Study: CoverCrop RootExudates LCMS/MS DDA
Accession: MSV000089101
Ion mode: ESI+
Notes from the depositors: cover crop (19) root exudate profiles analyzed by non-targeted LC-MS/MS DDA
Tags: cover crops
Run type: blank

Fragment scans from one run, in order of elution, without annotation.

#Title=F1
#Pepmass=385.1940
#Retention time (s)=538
peak_mz | I
----- | -----
121.1028 | 7
133.0969 | 6
147.1187 | 7
177.1633 | 5
187.1474 | 13
205.1601 | 64
206.1627 | 9
215.1442 | 9
233.1567 | 100
234.1592 | 5
247.1638 | 6
261.1642 | 5
265.1790 | 8
293.1754 | 5
345.2443 | 6

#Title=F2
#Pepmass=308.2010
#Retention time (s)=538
peak_mz | I
----- | -----
77.0369 | 36
140.9027 | 41
156.9052 | 46
169.0698 | 71
183.0876 | 31
184.8895 | 59
187.0656 | 53
189.1288 | 100
192.0909 | 60
203.1345 | 68
207.1486 | 71
210.1514 | 35
216.0633 | 34
224.2006 | 34
249.2315 | 33
276.1659 | 33
278.1835 | 33
278.1960 | 61

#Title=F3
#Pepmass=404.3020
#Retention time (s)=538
peak_mz | I
----- | -----
100.1101 | 18
161.1035 | 11
165.0906 | 8
188.1099 | 13
204.0342 | 9
206.1247 | 10
207.0663 | 8
221.1636 | 9
224.0998 | 17
254.1248 | 9
278.0814 | 9
283.2633 | 100
283.2801 | 13
284.2650 | 21
323.1456 | 11
332.1648 | 20
358.2718 | 9
364.2066 | 10

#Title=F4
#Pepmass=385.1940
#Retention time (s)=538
peak_mz | I
----- | -----
149.1328 | 6
159.1172 | 6
187.1492 | 9
205.1622 | 81
206.1599 | 8
215.1421 | 15
233.1537 | 100
234.1581 | 17
261.1542 | 6
265.1851 | 12
293.1827 | 7
344.2157 | 4
345.1054 | 5

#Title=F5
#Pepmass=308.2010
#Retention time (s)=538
peak_mz | I
----- | -----
85.0654 | 38
93.0749 | 100
96.0887 | 38
115.0571 | 37
133.1072 | 49
149.1050 | 41
151.1198 | 73
160.1284 | 38
193.0971 | 43
209.1874 | 66
220.1358 | 85
222.1181 | 38
265.1951 | 59
267.0135 | 49
267.1804 | 35
274.0630 | 35
278.2039 | 43
293.2173 | 63

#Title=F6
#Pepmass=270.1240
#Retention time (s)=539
peak_mz | I
----- | -----
184.1110 | 4
200.1096 | 100
201.1128 | 11
212.1046 | 6
214.1213 | 74
215.1308 | 9
226.1606 | 7
228.1394 | 11
229.1388 | 5
241.0919 | 6
252.1868 | 8

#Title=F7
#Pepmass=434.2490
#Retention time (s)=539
peak_mz | I
----- | -----
205.1567 | 24
215.1469 | 5
233.1558 | 88
234.1602 | 13
237.1886 | 8
261.1529 | 7
262.1510 | 4
265.1808 | 48
266.1839 | 8
293.1759 | 100
294.1835 | 20
297.2104 | 17
357.2300 | 6

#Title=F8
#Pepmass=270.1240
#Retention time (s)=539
peak_mz | I
----- | -----
97.1071 | 5
157.0931 | 5
172.1181 | 6
181.0919 | 4
188.1101 | 4
198.1298 | 11
200.1080 | 100
201.1171 | 16
210.1382 | 6
213.1552 | 12
214.1233 | 93
215.1232 | 8
226.1236 | 16
227.1292 | 9
228.1412 | 16
241.0943 | 9
252.1779 | 9
253.1696 | 4

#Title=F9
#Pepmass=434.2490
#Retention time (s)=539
peak_mz | I
----- | -----
187.1543 | 4
205.1582 | 41
206.1592 | 6
233.1545 | 100
234.1611 | 17
237.1822 | 6
261.1574 | 15
265.1801 | 41
266.1828 | 12
293.1748 | 91
293.1869 | 37
294.1779 | 6
297.2018 | 17
297.2168 | 11
307.1903 | 4
325.2052 | 10
374.2209 | 5
385.2233 | 7

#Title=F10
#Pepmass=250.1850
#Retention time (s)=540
peak_mz | I
----- | -----
81.0351 | 14
81.0702 | 17
95.0928 | 16
109.0675 | 12
109.1044 | 36
121.1018 | 24
121.1097 | 18
135.1181 | 24
193.0988 | 13
208.1177 | 24
220.1127 | 54
220.2127 | 14
221.1215 | 100
222.1250 | 31
222.1349 | 20
235.1320 | 64
235.1471 | 12
250.1872 | 35

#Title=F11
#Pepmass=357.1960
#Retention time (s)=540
peak_mz | I
----- | -----
105.0332 | 8
121.1088 | 8
135.0807 | 12
136.0891 | 8
149.0982 | 9
187.1476 | 23
191.1065 | 14
205.1599 | 100
206.1799 | 8
215.1455 | 22
219.1410 | 8
233.1556 | 72
247.1750 | 8
265.1817 | 28
269.1630 | 10
284.1866 | 12
312.1224 | 9
326.1112 | 7

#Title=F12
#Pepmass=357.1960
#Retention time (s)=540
peak_mz | I
----- | -----
135.0869 | 7
143.0396 | 10
147.1204 | 7
149.0987 | 7
149.1264 | 10
149.1376 | 9
171.1154 | 7
178.1761 | 7
187.1481 | 15
191.1150 | 9
205.1604 | 100
206.1618 | 15
215.1467 | 8
223.1166 | 7
233.1553 | 82
234.1567 | 7
294.1977 | 7
315.1595 | 8

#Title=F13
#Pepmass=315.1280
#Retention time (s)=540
peak_mz | I
----- | -----
91.0533 | 35
94.0645 | 49
104.9928 | 43
112.0514 | 55
124.9926 | 36
136.9289 | 57
146.0965 | 38
149.0754 | 35
173.0250 | 71
180.0613 | 36
216.1405 | 58
228.1238 | 41
247.1725 | 59
259.1233 | 100
269.1915 | 55
273.2107 | 45
275.2633 | 43
297.2418 | 36

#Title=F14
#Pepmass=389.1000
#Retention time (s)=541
peak_mz | I
----- | -----
172.0022 | 100
172.0104 | 48
173.0193 | 22
185.0162 | 45
186.0212 | 40
204.1808 | 28
226.0864 | 22
238.1774 | 32
271.0394 | 22
271.0513 | 62
272.0530 | 36
272.0655 | 40
273.0630 | 26
279.0608 | 30
288.2048 | 26
297.1548 | 23
315.0920 | 37
333.2050 | 24

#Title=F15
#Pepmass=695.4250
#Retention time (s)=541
peak_mz | I
----- | -----
112.0975 | 19
260.1483 | 10
261.0647 | 10
357.1498 | 14
389.1295 | 15
409.6883 | 14
475.7322 | 12
481.9448 | 12
487.3352 | 12
496.2574 | 10
507.7481 | 11
536.2969 | 10
611.3318 | 21
640.2126 | 13
645.4874 | 17
655.3033 | 28
690.6569 | 20
695.4248 | 100

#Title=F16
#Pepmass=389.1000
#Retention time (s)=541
peak_mz | I
----- | -----
84.9655 | 36
128.1068 | 17
172.0031 | 25
172.0148 | 100
185.0124 | 88
185.1319 | 22
199.0451 | 16
209.1351 | 15
239.0613 | 21
239.0775 | 21
249.0990 | 18
255.0925 | 14
272.0790 | 28
331.2384 | 24
335.2341 | 14
343.1902 | 17
371.1796 | 14
372.2505 | 17

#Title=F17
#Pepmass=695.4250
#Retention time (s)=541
peak_mz | I
----- | -----
238.1117 | 5
305.2033 | 5
328.0770 | 6
357.1531 | 7
365.1488 | 7
390.1328 | 6
479.3683 | 6
479.7799 | 8
512.2405 | 6
554.3694 | 8
556.2984 | 11
577.1964 | 8
597.3713 | 5
655.2950 | 19
655.3184 | 15
677.4155 | 6
680.2484 | 5
695.4299 | 100

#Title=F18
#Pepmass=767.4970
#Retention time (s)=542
peak_mz | I
----- | -----
163.1045 | 9
177.1208 | 21
227.0975 | 18
335.6529 | 11
352.2407 | 14
367.1962 | 14
389.7577 | 12
513.9818 | 14
535.7595 | 17
549.3196 | 16
565.8958 | 11
608.2754 | 12
709.9038 | 11
719.4208 | 21
738.3773 | 13
749.5634 | 9
751.3230 | 11
767.4932 | 100

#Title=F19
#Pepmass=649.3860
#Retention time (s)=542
peak_mz | I
----- | -----
106.0588 | 39
112.1128 | 31
127.0132 | 34
135.0882 | 31
175.0831 | 27
210.1137 | 36
227.1343 | 37
246.1658 | 34
310.0315 | 59
361.1020 | 26
421.2347 | 30
453.3129 | 31
563.2040 | 100
588.2009 | 54
591.3154 | 26
602.3107 | 35
631.1873 | 26
649.3764 | 76

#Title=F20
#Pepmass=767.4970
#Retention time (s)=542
peak_mz | I
----- | -----
133.0813 | 33
367.1647 | 27
385.1620 | 31
410.2698 | 27
502.2722 | 100
527.1547 | 31
533.2380 | 30
534.3297 | 31
567.3013 | 28
625.4518 | 67
685.2875 | 66
707.2447 | 51
725.3484 | 59
727.3568 | 31
730.8945 | 31
733.3274 | 33
735.3133 | 47
752.9450 | 49

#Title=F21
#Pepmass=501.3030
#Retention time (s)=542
peak_mz | I
----- | -----
146.0498 | 4
166.8858 | 5
187.1100 | 4
206.0462 | 100
207.0536 | 5
253.1228 | 5
296.2970 | 83
351.6535 | 6
352.1660 | 5
361.1260 | 5
363.3318 | 27
364.3412 | 10
379.1090 | 13
379.1273 | 18
379.1486 | 5
380.1091 | 5
444.2614 | 4
461.2745 | 5

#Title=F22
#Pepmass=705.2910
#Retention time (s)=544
peak_mz | I
----- | -----
135.0889 | 2
166.0915 | 2
315.1674 | 3
353.9373 | 2
380.2366 | 2
384.1336 | 2
483.2391 | 2
489.1137 | 3
535.6266 | 2
572.8009 | 3
588.3206 | 3
605.3949 | 2
608.4686 | 3
625.2723 | 2
685.3374 | 2
688.4050 | 4
701.0369 | 2
705.3010 | 100

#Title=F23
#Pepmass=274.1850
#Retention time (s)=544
peak_mz | I
----- | -----
88.0802 | 33
95.0836 | 27
105.0680 | 47
106.0691 | 36
120.0337 | 27
121.0646 | 44
123.1112 | 27
130.0720 | 82
133.0821 | 27
142.0795 | 37
149.1010 | 35
167.0917 | 100
173.1388 | 54
185.1348 | 47
189.1581 | 30
228.0661 | 34
244.1110 | 37
257.1295 | 29

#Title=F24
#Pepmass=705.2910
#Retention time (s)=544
peak_mz | I
----- | -----
126.1028 | 3
135.0548 | 4
305.1597 | 2
318.1306 | 3
319.0380 | 4
358.2180 | 4
383.1398 | 7
400.1331 | 6
430.9383 | 2
512.2381 | 2
522.5963 | 4
531.3017 | 3
550.3506 | 2
585.3488 | 2
601.2825 | 3
665.3135 | 4
696.9476 | 6
705.3015 | 100

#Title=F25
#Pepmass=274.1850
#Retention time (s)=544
peak_mz | I
----- | -----
119.0842 | 42
143.0874 | 100
145.0955 | 44
146.0582 | 28
157.0979 | 41
158.1086 | 27
164.1174 | 29
172.0937 | 28
176.1509 | 61
178.1222 | 34
188.0812 | 31
214.1319 | 48
218.1194 | 28
220.1275 | 30
244.1140 | 47
246.1993 | 31
259.1320 | 52
260.1354 | 27

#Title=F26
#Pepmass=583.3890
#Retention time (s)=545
peak_mz | I
----- | -----
101.0606 | 100
112.1088 | 7
117.0954 | 15
160.0794 | 7
176.1135 | 24
201.1299 | 8
219.0382 | 8
288.1970 | 16
299.1967 | 7
333.6559 | 8
357.1595 | 7
367.1486 | 9
392.2275 | 7
454.3210 | 8
459.2041 | 9
537.3945 | 8
547.2166 | 9
560.7944 | 8

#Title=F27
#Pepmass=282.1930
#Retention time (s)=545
peak_mz | I
----- | -----
95.0911 | 41
97.1061 | 53
105.0771 | 33
129.0704 | 35
133.1054 | 34
133.1144 | 49
163.1418 | 33
198.1049 | 95
200.1113 | 54
210.1345 | 100
213.1452 | 39
222.1020 | 41
225.1321 | 32
240.1820 | 92
241.1191 | 52
243.1358 | 31
252.1796 | 47
254.1195 | 55

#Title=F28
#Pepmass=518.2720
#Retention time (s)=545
peak_mz | I
----- | -----
243.1379 | 19
271.1347 | 26
271.1742 | 15
275.1688 | 13
289.1804 | 15
303.1582 | 38
317.1782 | 66
331.1687 | 15
331.2217 | 13
345.1699 | 12
349.1953 | 27
363.1760 | 29
363.1910 | 15
377.1962 | 100
378.2051 | 13
381.2229 | 22
441.2463 | 12
469.2468 | 13

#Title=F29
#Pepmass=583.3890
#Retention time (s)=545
peak_mz | I
----- | -----
101.0609 | 100
102.0624 | 17
157.1190 | 7
169.0592 | 12
182.1520 | 8
232.0709 | 11
273.2242 | 8
301.0973 | 8
316.1771 | 12
327.1695 | 19
345.1686 | 9
373.2230 | 9
383.1615 | 9
476.2306 | 9
490.3237 | 10
523.3167 | 22
529.0658 | 8
529.3660 | 11

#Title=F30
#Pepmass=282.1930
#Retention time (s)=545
peak_mz | I
----- | -----
99.0469 | 26
109.0993 | 43
121.1027 | 27
123.1170 | 32
125.0217 | 27
133.0602 | 26
149.1371 | 100
150.1027 | 38
184.1198 | 27
200.2039 | 29
203.0680 | 63
210.1371 | 43
213.1450 | 33
238.1348 | 27
239.1656 | 29
252.1875 | 42
266.1973 | 45
267.0327 | 38

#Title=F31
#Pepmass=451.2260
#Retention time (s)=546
peak_mz | I
----- | -----
285.1510 | 8
298.1783 | 10
313.2049 | 9
326.1649 | 17
326.1759 | 33
346.1482 | 10
351.2564 | 11
360.9813 | 13
361.7026 | 14
363.2036 | 8
367.1587 | 11
369.1467 | 18
392.0892 | 11
405.2914 | 18
433.2481 | 15
433.2629 | 12
434.2467 | 17
451.2228 | 100

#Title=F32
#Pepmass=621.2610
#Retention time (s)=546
peak_mz | I
----- | -----
119.0874 | 53
125.0393 | 47
149.0296 | 48
149.1382 | 45
173.0888 | 91
184.0786 | 91
259.1781 | 66
328.1609 | 100
328.1884 | 57
362.1228 | 47
370.0706 | 79
390.3029 | 47
422.2499 | 52
482.2464 | 71
483.2749 | 72
504.8034 | 85
526.1068 | 48
613.3473 | 47

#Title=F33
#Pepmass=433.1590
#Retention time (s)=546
peak_mz | I
----- | -----
93.0763 | 8
182.1267 | 8
191.1366 | 9
219.1358 | 34
219.1471 | 15
247.1374 | 24
251.1530 | 9
251.1652 | 44
258.0815 | 8
275.1697 | 8
279.1589 | 100
279.1708 | 21
307.2034 | 10
311.1906 | 10
351.1477 | 10
352.1334 | 8
415.2488 | 12
415.2920 | 13

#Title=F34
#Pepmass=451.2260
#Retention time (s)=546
peak_mz | I
----- | -----
110.0344 | 7
131.0782 | 4
151.1147 | 6
214.1344 | 4
269.1887 | 5
275.0709 | 6
280.1335 | 5
292.1160 | 13
297.1947 | 5
326.1743 | 15
351.1957 | 5
367.1553 | 7
369.1414 | 6
383.0790 | 7
391.1471 | 5
433.2347 | 5
433.3503 | 4
451.2296 | 100

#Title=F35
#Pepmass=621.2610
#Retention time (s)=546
peak_mz | I
----- | -----
112.1184 | 9
117.0756 | 8
211.1288 | 11
309.1772 | 7
343.2180 | 10
421.2310 | 17
425.2989 | 17
452.2363 | 8
478.2000 | 10
494.1140 | 16
506.2173 | 10
517.3179 | 8
522.0681 | 15
524.2902 | 9
574.6971 | 11
603.3000 | 11
612.8087 | 8
621.2703 | 100

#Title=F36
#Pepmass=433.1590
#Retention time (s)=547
peak_mz | I
----- | -----
135.0801 | 11
183.1750 | 14
191.1483 | 21
192.9972 | 18
205.1196 | 11
219.1408 | 82
223.1773 | 10
247.1310 | 26
247.1443 | 22
251.1624 | 41
261.1488 | 14
279.1576 | 100
309.1529 | 14
311.1960 | 16
389.6606 | 12
392.2124 | 11
406.2530 | 10
416.2762 | 15

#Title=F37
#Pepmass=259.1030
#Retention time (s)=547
peak_mz | I
----- | -----
91.0547 | 37
105.0693 | 14
115.0558 | 14
120.0846 | 18
128.0631 | 19
129.0674 | 63
136.9365 | 14
142.0758 | 22
143.0834 | 43
157.1012 | 100
158.0780 | 16
158.1032 | 13
166.0789 | 18
171.0762 | 14
171.1166 | 18
199.1152 | 41
207.1074 | 17
248.9450 | 16

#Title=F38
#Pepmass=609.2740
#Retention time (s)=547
peak_mz | I
----- | -----
220.1228 | 42
223.1750 | 56
325.1792 | 48
327.1606 | 39
331.1847 | 38
331.2101 | 39
398.2422 | 39
418.1058 | 100
463.2169 | 39
489.7925 | 58
547.3023 | 44
551.3243 | 62
568.1021 | 54
568.8287 | 66
570.2181 | 55
576.7917 | 61
591.3292 | 54
591.4130 | 61

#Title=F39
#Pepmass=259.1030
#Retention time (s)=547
peak_mz | I
----- | -----
67.0576 | 42
97.1064 | 44
107.0566 | 41
129.0632 | 31
129.0770 | 42
142.0839 | 34
143.0854 | 100
156.0949 | 44
157.0999 | 38
158.0701 | 38
166.0833 | 47
171.1131 | 38
181.1011 | 33
199.1127 | 33
199.1229 | 61
217.1661 | 30
227.1116 | 55
245.1343 | 29

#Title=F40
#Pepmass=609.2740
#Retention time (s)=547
peak_mz | I
----- | -----
105.0342 | 40
151.1164 | 31
175.1087 | 35
246.1559 | 58
283.1833 | 59
311.1285 | 35
348.3030 | 43
395.2325 | 64
419.1987 | 48
425.2811 | 29
433.2353 | 33
482.3819 | 40
510.1666 | 83
510.1870 | 40
538.2230 | 100
563.2491 | 30
579.3495 | 35
586.3587 | 83

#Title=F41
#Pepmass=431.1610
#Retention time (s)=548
peak_mz | I
----- | -----
167.9966 | 14
171.0105 | 13
171.0662 | 31
191.0702 | 12
217.1200 | 13
228.0994 | 11
249.1620 | 18
277.1434 | 11
301.0741 | 17
301.1410 | 26
310.2831 | 11
319.0805 | 100
335.1828 | 12
349.2386 | 11
369.2065 | 61
370.2220 | 17
371.1858 | 26
413.1927 | 20

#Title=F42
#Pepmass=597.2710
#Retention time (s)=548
peak_mz | I
----- | -----
108.0885 | 38
123.0371 | 46
189.1750 | 82
217.1050 | 51
309.1352 | 100
309.2216 | 41
310.2531 | 37
310.6821 | 57
311.1440 | 65
322.1819 | 39
386.2829 | 35
400.2079 | 38
423.2128 | 38
453.0152 | 91
504.7110 | 47
557.2758 | 48
565.2711 | 47
579.3829 | 48

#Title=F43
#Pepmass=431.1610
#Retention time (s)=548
peak_mz | I
----- | -----
89.0642 | 9
128.0416 | 9
171.0612 | 28
171.0766 | 20
257.0807 | 8
259.0557 | 10
277.1429 | 12
277.1552 | 14
301.0719 | 16
319.0749 | 100
319.0882 | 59
320.0946 | 18
322.1395 | 12
330.3618 | 8
349.2086 | 9
353.2318 | 9
369.2084 | 41
371.1868 | 19

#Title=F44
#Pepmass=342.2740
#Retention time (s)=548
peak_mz | I
----- | -----
95.0485 | 17
107.0877 | 12
133.1035 | 19
135.1259 | 19
142.0854 | 22
162.0689 | 14
173.1321 | 30
177.1670 | 14
191.1357 | 33
191.1458 | 100
200.1124 | 23
218.1257 | 35
219.1338 | 23
225.0045 | 17
230.1152 | 19
247.1277 | 13
283.1733 | 13
302.0818 | 13

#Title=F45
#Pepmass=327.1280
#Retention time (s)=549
peak_mz | I
----- | -----
95.0851 | 28
102.0928 | 25
119.0235 | 29
122.0641 | 37
130.0830 | 31
133.1073 | 49
154.0501 | 26
195.1233 | 28
208.1387 | 54
215.1323 | 24
216.0929 | 28
221.1205 | 42
223.1138 | 24
231.1158 | 44
234.1086 | 25
249.1236 | 33
286.2278 | 25
310.3239 | 100

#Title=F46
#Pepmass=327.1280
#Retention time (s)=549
peak_mz | I
----- | -----
95.0870 | 40
102.0920 | 63
157.8887 | 26
166.0820 | 24
167.0894 | 27
183.1012 | 25
193.1101 | 29
193.1594 | 33
204.8876 | 39
206.1136 | 27
208.1245 | 29
218.1125 | 39
228.1486 | 30
234.1008 | 28
236.1128 | 36
243.9402 | 28
249.1392 | 100
310.1400 | 28

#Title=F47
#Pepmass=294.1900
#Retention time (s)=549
peak_mz | I
----- | -----
105.0723 | 39
109.0984 | 71
114.9735 | 35
118.9840 | 35
161.0971 | 48
161.1333 | 69
172.1117 | 41
172.1194 | 44
175.0131 | 40
175.1208 | 68
186.1018 | 33
195.1162 | 35
222.1289 | 100
224.1089 | 32
244.2091 | 36
250.0918 | 46
253.2036 | 64
279.1277 | 46

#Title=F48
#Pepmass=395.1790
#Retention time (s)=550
peak_mz | I
----- | -----
69.0722 | 33
117.0720 | 42
124.0489 | 23
152.0883 | 28
165.0670 | 28
181.1337 | 20
185.1068 | 28
196.1083 | 49
209.1328 | 57
227.1355 | 26
238.1586 | 20
284.1577 | 20
289.1618 | 23
308.6798 | 19
355.1402 | 100
355.1882 | 52
370.6577 | 21
377.3734 | 28

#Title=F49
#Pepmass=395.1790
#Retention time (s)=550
peak_mz | I
----- | -----
89.0624 | 90
113.0637 | 44
125.0162 | 51
140.0000 | 74
141.1156 | 71
143.0780 | 59
175.0825 | 100
183.1004 | 41
196.1076 | 94
215.1508 | 46
236.1199 | 43
298.1755 | 57
305.1649 | 49
335.8334 | 53
336.2416 | 63
342.6512 | 50
355.2959 | 44
359.3706 | 91

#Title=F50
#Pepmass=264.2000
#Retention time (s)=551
peak_mz | I
----- | -----
106.0683 | 40
107.0910 | 100
121.0481 | 40
121.0987 | 41
123.1149 | 48
127.0580 | 43
135.0781 | 41
135.1166 | 82
159.1262 | 48
177.1318 | 66
223.1139 | 38
234.1372 | 70
235.1355 | 56
236.1416 | 47
236.1513 | 58
248.1429 | 63
249.1490 | 49
249.1645 | 87

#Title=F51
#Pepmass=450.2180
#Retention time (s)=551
peak_mz | I
----- | -----
89.0622 | 38
123.1154 | 38
177.1145 | 51
196.0276 | 71
210.0916 | 95
210.1006 | 60
240.1415 | 54
265.1754 | 38
277.1613 | 42
278.1403 | 45
279.1075 | 40
294.1562 | 72
321.0776 | 57
349.0262 | 45
369.1447 | 100
405.2267 | 51
410.1631 | 68
433.2618 | 51

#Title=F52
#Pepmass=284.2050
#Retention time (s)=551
peak_mz | I
----- | -----
105.0695 | 41
119.0764 | 28
119.0910 | 41
123.1168 | 40
152.0581 | 27
169.0685 | 25
171.1119 | 40
185.1274 | 100
199.0766 | 36
206.1014 | 45
210.1078 | 24
228.1387 | 25
236.1403 | 36
239.0906 | 55
243.2425 | 35
253.1184 | 75
266.1908 | 76
268.1263 | 99

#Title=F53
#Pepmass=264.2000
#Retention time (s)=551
peak_mz | I
----- | -----
93.0687 | 46
121.1054 | 29
126.0593 | 35
136.9312 | 20
148.0898 | 43
152.1146 | 25
164.1057 | 21
166.1232 | 20
176.0716 | 21
189.0584 | 24
191.1842 | 27
207.1101 | 31
222.1268 | 55
234.1361 | 25
235.1132 | 41
235.1384 | 100
248.1449 | 28
250.1670 | 33

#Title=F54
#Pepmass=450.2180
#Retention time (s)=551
peak_mz | I
----- | -----
70.0813 | 40
105.0337 | 39
141.9913 | 45
161.1356 | 49
185.1375 | 37
232.1228 | 47
277.1907 | 60
287.2106 | 38
309.2807 | 46
339.2442 | 51
351.1412 | 54
363.1996 | 53
363.3494 | 40
369.1448 | 100
369.1627 | 53
391.2693 | 41
405.3395 | 40
437.2549 | 40

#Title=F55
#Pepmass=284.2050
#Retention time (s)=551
peak_mz | I
----- | -----
185.1225 | 36
186.1036 | 21
186.1340 | 57
187.1127 | 22
197.0903 | 38
197.1375 | 21
198.1333 | 28
203.0335 | 21
209.0190 | 23
222.1246 | 31
225.0868 | 90
243.1656 | 23
255.0957 | 25
266.1906 | 100
267.1960 | 36
267.2152 | 28
268.1233 | 22
268.1428 | 38

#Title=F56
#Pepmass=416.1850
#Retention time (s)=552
peak_mz | I
----- | -----
111.0908 | 9
137.0983 | 9
137.1406 | 10
141.1044 | 10
156.1043 | 9
173.1380 | 15
190.0947 | 9
191.1469 | 17
224.9169 | 11
236.1779 | 10
251.1526 | 10
297.2760 | 100
298.2914 | 18
316.1575 | 14
334.8553 | 18
368.2436 | 14
398.3353 | 17
399.2781 | 10

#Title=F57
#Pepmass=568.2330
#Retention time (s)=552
peak_mz | I
----- | -----
103.0382 | 5
165.0549 | 7
195.0970 | 10
220.0328 | 14
247.7460 | 5
252.1781 | 5
289.1284 | 7
289.1645 | 10
331.6581 | 5
340.1936 | 6
465.2425 | 12
473.2544 | 9
509.3088 | 7
527.3065 | 6
536.6806 | 9
540.4669 | 5
551.2965 | 7
568.2391 | 100

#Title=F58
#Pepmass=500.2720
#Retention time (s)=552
peak_mz | I
----- | -----
134.1183 | 48
137.0988 | 30
162.0933 | 30
251.1055 | 65
296.1130 | 39
318.7338 | 33
323.1387 | 30
357.1567 | 100
363.7423 | 30
367.1537 | 37
367.1780 | 41
377.1367 | 87
382.2543 | 44
410.7581 | 78
417.0681 | 34
459.2353 | 49
461.0742 | 33
471.3792 | 30

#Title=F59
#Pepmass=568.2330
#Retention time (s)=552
peak_mz | I
----- | -----
133.0864 | 42
136.1118 | 96
187.1139 | 51
189.1739 | 46
231.0680 | 76
247.1042 | 63
261.1976 | 51
262.1410 | 61
284.2334 | 87
292.2708 | 64
299.2082 | 43
301.0844 | 43
349.0052 | 100
387.1237 | 42
388.1983 | 57
433.2257 | 49
451.7141 | 85
528.2850 | 54

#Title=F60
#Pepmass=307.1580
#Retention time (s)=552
peak_mz | I
----- | -----
70.0653 | 55
98.9822 | 54
107.0818 | 70
113.0645 | 73
123.0472 | 59
143.0866 | 46
145.1021 | 54
149.0652 | 88
181.1036 | 75
195.0799 | 62
198.0820 | 88
207.1246 | 59
209.1451 | 64
220.1577 | 100
237.1194 | 59
237.1304 | 50
261.1117 | 62
290.1233 | 57
